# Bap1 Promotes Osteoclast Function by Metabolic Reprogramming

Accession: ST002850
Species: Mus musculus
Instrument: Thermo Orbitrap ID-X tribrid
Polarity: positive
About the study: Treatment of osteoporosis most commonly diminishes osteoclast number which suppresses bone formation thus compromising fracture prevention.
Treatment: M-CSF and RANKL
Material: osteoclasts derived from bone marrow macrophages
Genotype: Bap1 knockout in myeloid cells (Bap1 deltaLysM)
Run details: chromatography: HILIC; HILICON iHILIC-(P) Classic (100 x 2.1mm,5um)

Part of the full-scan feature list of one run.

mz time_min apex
359.164 0.92 5.1e5
309.127 0.94 8.6e5
204.105 0.94 1.8e5
341.154 0.94 1.5e5
323.109 0.97 2.4e6
526.314 0.97 1.1e6
150.058 0.97 8.5e5
583.324 0.97 5.6e5
599.320 0.97 4.6e5
226.180 1.00 4.6e5
124.087 1.00 1.7e5
531.408 1.03 1.3e8
680.480 1.03 1.1e7
750.543 1.03 7.8e6
724.528 1.03 6.6e6
564.429 1.03 4.4e6
663.454 1.03 4.2e6
766.538 1.03 3.8e6
768.554 1.03 3.2e6
748.528 1.03 2.8e6
776.559 1.03 1.8e6
740.523 1.03 1.7e6
722.512 1.03 1.7e6
764.522 1.03 1.7e6
774.543 1.03 1.5e6
173.478 1.03 1.5e6
792.554 1.03 1.4e6
647.459 1.03 1.4e6
419.229 1.03 1.1e6
790.538 1.03 1.0e6
144.982 1.03 8.3e5
794.569 1.03 7.2e5
604.385 1.03 6.8e5
738.507 1.03 6.3e5
716.401 1.03 5.7e5
388.342 1.03 4.5e5
146.980 1.03 3.8e5
779.576 1.03 3.8e5
738.543 1.03 3.7e5
716.522 1.03 2.8e5
762.543 1.03 2.5e5
702.543 1.03 1.7e5
371.316 1.06 2.1e6
315.253 1.06 1.6e6
512.504 1.06 8.5e5
302.207 1.06 7.6e5
233.915 1.06 6.8e5
235.913 1.06 5.2e5
408.293 1.06 4.1e5
547.403 1.06 1.9e5
415.212 1.08 2.0e7
432.238 1.08 1.7e7
393.286 1.08 5.6e6
376.259 1.08 1.6e6
473.265 1.08 1.4e6
460.269 1.08 8.2e5
281.138 1.08 6.8e5
119.086 1.08 6.4e5
820.621 1.08 4.7e5
113.060 1.08 4.6e5
856.585 1.08 4.3e5
397.201 1.08 2.6e5
295.118 1.08 2.5e5
458.235 1.08 2.3e5
536.212 1.08 2.2e5
135.080 1.08 2.1e5
862.632 1.08 1.8e5
782.569 1.11 1.4e7
808.585 1.11 1.1e7
786.601 1.11 5.5e6
810.600 1.11 5.1e6
806.569 1.11 4.3e6
780.554 1.11 3.6e6
794.606 1.11 2.7e6
834.600 1.11 2.1e6
832.585 1.11 1.6e6
766.575 1.11 1.4e6
768.590 1.11 1.4e6
836.615 1.11 1.4e6
792.590 1.11 8.6e5
796.584 1.11 5.5e5
556.303 1.11 5.3e5
387.180 1.11 5.2e5
830.569 1.11 5.2e5
804.554 1.11 4.4e5
854.569 1.11 3.9e5
818.605 1.11 3.8e5
86.952 1.11 3.7e5
404.207 1.11 3.6e5
89.842 1.11 2.8e5
554.288 1.11 2.6e5
84.509 1.11 2.5e5
790.574 1.11 2.4e5
820.585 1.11 2.0e5
822.600 1.11 1.9e5
84.285 1.11 1.6e5
732.554 1.14 1.2e7
760.585 1.14 1.0e7
758.570 1.14 8.0e6
746.570 1.14 1.6e6
